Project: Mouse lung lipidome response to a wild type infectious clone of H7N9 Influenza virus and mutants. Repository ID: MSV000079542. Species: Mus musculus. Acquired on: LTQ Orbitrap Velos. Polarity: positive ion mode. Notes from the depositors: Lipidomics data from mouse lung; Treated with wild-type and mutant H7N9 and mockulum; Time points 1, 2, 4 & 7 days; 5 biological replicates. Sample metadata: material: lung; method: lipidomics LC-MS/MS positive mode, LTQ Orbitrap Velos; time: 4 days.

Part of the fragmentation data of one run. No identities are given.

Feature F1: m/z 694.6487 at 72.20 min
369.4532:22 370.3053:30 371.3390:19 551.5686:23 595.4758:17 613.5483:17 630.6865:12 631.6013:48 648.9247:17 649.6000:40 659.5175:25 675.7415:18 676.5765:100 677.5851:61

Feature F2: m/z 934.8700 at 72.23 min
578.5563:20 579.5755:18 604.6030:9 605.6073:34 606.6222:81 607.6041:84 631.6533:16 632.6235:68 633.6420:100 634.6538:83 635.6412:94 660.6429:26 661.6403:33 917.8921:68

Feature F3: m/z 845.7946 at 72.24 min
183.9984:6 321.2394:8 561.5813:2 563.5657:79 564.4475:2 565.6379:2 571.7120:3 577.5507:20 589.5945:100 590.5311:1 591.5020:2 603.5454:10 827.7961:6 828.7969:2

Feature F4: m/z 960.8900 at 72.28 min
579.5935:9 603.6069:9 604.6105:34 605.6124:35 631.5729:12 632.6293:42 633.7142:39 659.6548:25 660.6734:73 661.6797:92 686.6445:17 687.6740:22 925.8969:11 943.9432:100

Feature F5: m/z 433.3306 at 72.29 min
85.0769:35 99.0568:16 127.0495:62 141.0485:67 149.0077:19 274.2777:8 275.0887:99 289.0501:100 293.0602:30 307.1254:28 320.8799:33 322.8766:23 415.3242:11 416.2722:4

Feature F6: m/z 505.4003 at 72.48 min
281.1281:9 283.1011:8 429.3871:8 431.4392:7 442.1848:8 445.4021:11 447.3465:9 459.4071:13 460.3912:15 469.4405:8 486.6868:8 487.4643:100 488.4000:29 497.0049:8

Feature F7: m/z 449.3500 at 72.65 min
99.0896:21 141.0810:69 142.1062:58 143.1769:19 289.0498:37 290.1761:100 291.1640:83 307.1718:8 308.1703:33 309.1632:34 391.2844:7 413.4239:8 431.3730:65 433.1793:8

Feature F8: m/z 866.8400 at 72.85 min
183.9800:16 262.1506:14 565.6242:100 579.5469:23 592.5314:19 593.5726:66 607.6350:16 610.6620:79 612.7106:22 806.9990:18 807.7827:67 808.6204:15 848.9556:68 849.8762:41

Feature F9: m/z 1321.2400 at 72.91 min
308.2636:8 431.4414:8 757.5215:10 830.6121:9 921.6188:11 1048.9207:9 1081.5101:8 1178.1490:8 1218.2617:10 1232.4854:12 1276.0265:19 1302.8239:46 1303.5314:100 1304.3372:45

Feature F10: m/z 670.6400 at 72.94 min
369.3038:14 370.3888:68 371.4112:31 397.3810:13 414.4182:12 482.4882:13 589.5986:17 593.5607:13 607.5530:28 610.6255:34 612.5718:17 634.9857:23 652.6857:100 653.6714:60

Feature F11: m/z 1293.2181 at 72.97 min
606.7665:21 756.6705:24 785.5823:24 1040.7184:21 1194.4984:18 1195.3055:19 1197.6200:35 1233.4941:29 1235.1407:27 1250.4941:31 1251.3910:38 1257.5806:43 1274.3889:18 1275.4482:100

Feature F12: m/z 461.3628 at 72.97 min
85.0994:29 99.0702:33 113.1528:5 141.0828:73 148.9885:12 155.0840:50 167.0609:3 289.0891:100 303.1585:81 307.1881:40 321.1966:30 405.2768:4 443.3623:23 444.2927:4

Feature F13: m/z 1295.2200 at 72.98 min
645.5237:10 697.4680:9 1042.3834:19 1043.0802:54 1043.8662:19 1098.8696:10 1110.9086:11 1189.2820:10 1231.8458:10 1232.7515:9 1235.4248:30 1264.6787:16 1265.8350:12 1277.2491:100

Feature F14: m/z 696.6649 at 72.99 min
421.4927:7 561.5564:9 578.8279:8 597.6507:12 615.4794:16 620.5375:10 633.6768:28 636.5692:22 638.4814:12 640.5016:10 651.6996:16 660.9436:8 678.6668:100 679.5325:63

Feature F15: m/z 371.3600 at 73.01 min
116.9682:22 118.9837:2 147.1168:1 159.0150:3 161.0311:1 162.1356:2 192.8974:2 195.0360:100 260.2451:1 268.9498:8 310.9972:6 329.0072:6 353.0438:3 371.3589:63

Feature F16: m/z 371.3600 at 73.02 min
162.0653:20 194.9898:21 204.1047:23 216.0837:20 234.1805:23 244.1566:35 245.1625:24 258.1915:24 259.1682:30 260.1915:29 261.2174:19 288.2253:25 328.9717:100 353.1232:23

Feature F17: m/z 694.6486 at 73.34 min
327.2700:8 369.3909:57 549.3278:8 551.5505:12 559.5623:8 613.6316:12 631.6749:36 634.0206:10 649.3777:86 650.5562:11 658.8375:10 659.7378:22 676.4749:83 677.5736:100

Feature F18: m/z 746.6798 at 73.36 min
184.1043:42 369.3349:64 547.4501:6 605.5718:53 686.7513:14 688.7386:11 700.8572:5 701.8809:6 703.0798:7 710.6411:13 711.6689:6 716.7250:7 728.6853:100 729.6235:51

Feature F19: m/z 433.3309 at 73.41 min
85.0892:30 99.0979:16 127.0527:59 141.0817:68 149.0180:20 275.0822:95 275.6940:5 289.0856:100 293.1723:29 307.1764:25 319.0583:5 320.9153:29 322.9002:23 415.4240:19

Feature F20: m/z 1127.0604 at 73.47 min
255.1490:5 273.3149:6 681.9160:8 749.7886:5 885.8740:6 959.9385:5 1000.2002:6 1028.1920:7 1067.2977:11 1091.1948:8 1092.3616:5 1108.3163:19 1109.1898:47 1110.1417:100

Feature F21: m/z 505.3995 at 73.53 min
281.0681:5 283.1405:6 347.2716:6 375.3545:8 405.3558:5 417.1011:6 445.3751:15 447.3814:10 460.4207:17 469.4964:9 487.4217:100 488.3583:28 489.2999:5 497.0628:5

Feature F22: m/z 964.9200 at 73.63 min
577.5871:30 578.6013:83 579.5951:69 606.6057:16 662.7799:16 663.7458:50 664.7216:65 665.7165:79 689.7325:16 690.7333:74 691.7336:100 692.7284:13 946.8384:16 947.9408:29

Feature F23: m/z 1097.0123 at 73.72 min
419.5060:6 971.0375:6 1020.4489:8 1037.2964:16 1038.5243:12 1039.4213:7 1047.3728:6 1061.2183:18 1062.2432:9 1065.0116:10 1069.7021:6 1078.4088:50 1079.2183:100 1080.2139:42

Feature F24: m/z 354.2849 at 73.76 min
103.0880:100 175.0645:70 335.2375:1 336.4012:8 337.2264:32

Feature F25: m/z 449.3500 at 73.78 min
85.1073:22 86.1203:11 99.0975:17 100.0983:11 141.0736:80 142.0599:61 143.1198:18 289.2221:35 290.1499:93 291.1292:100 308.2326:33 309.1681:32 430.7332:11 431.3985:70

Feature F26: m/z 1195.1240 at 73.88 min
449.4602:4 489.5480:5 531.5925:5 817.8077:5 954.0240:4 1022.1130:8 1082.2943:5 1096.1178:7 1135.4351:6 1159.2321:7 1176.3058:12 1177.3954:22 1178.1956:100 1179.2765:5

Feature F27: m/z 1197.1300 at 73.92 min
342.2128:4 481.5350:4 545.5538:5 613.4972:6 614.8334:4 682.8322:5 755.8342:5 1023.9158:5 1098.1483:7 1110.2129:4 1134.3214:4 1178.3773:23 1179.3296:81 1180.1750:100

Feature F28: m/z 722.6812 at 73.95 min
438.3012:8 604.7749:9 634.6965:8 641.7535:12 659.7216:21 662.5258:34 663.6567:21 666.0320:8 677.7421:27 686.9508:8 687.7095:9 704.6764:75 705.5815:100 713.8739:10

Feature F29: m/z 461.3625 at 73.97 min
83.1167:6 85.1169:23 99.0710:36 113.0740:5 141.0940:65 148.9529:12 155.0574:46 167.0435:3 289.0921:100 303.1483:75 307.1676:42 321.1834:33 405.2577:5 443.1834:21

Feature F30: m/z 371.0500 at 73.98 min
116.9682:24 118.9837:2 135.1170:2 147.1170:2 159.0151:3 161.1328:2 184.8559:1 192.8977:3 195.0361:100 268.9500:9 310.9972:7 329.0078:5 353.0446:2 371.0552:1
